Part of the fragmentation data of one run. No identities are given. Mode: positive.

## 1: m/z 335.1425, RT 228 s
strong (>30%): 164.040 165.048 335.143
medium (5-30%): 317.131
weak (<5%): 135.120

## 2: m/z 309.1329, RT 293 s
strong (>30%): 309.131
medium (5-30%): 196.998
weak (<5%): 79.022 264.759

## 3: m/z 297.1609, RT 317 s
strong (>30%): 297.160
medium (5-30%): 133.065 232.929 250.939

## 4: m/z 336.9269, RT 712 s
strong (>30%): 64.978
medium (5-30%): 200.952

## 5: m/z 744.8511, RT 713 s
strong (>30%): 64.978 200.952
medium (5-30%): 158.965 195.933 336.928 357.790 625.410
weak (<5%): 61.089 310.149

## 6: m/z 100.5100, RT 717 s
strong (>30%): 59.931 89.002
medium (5-30%): 57.935 59.061 72.937 75.946 90.948 93.956 98.007
weak (<5%): 58.943

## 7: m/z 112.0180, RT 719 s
strong (>30%): 70.942 88.952 89.002 98.007
medium (5-30%): 88.004 106.963

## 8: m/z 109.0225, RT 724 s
strong (>30%): 67.935 86.007
medium (5-30%): 77.001 85.946 95.012
weak (<5%): 68.943 72.937 90.948 103.956

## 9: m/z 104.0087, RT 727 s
strong (>30%): 62.930 97.008
medium (5-30%): 60.987 78.997 99.003

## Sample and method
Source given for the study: environmental samples
Mass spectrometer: Q Exactive
Study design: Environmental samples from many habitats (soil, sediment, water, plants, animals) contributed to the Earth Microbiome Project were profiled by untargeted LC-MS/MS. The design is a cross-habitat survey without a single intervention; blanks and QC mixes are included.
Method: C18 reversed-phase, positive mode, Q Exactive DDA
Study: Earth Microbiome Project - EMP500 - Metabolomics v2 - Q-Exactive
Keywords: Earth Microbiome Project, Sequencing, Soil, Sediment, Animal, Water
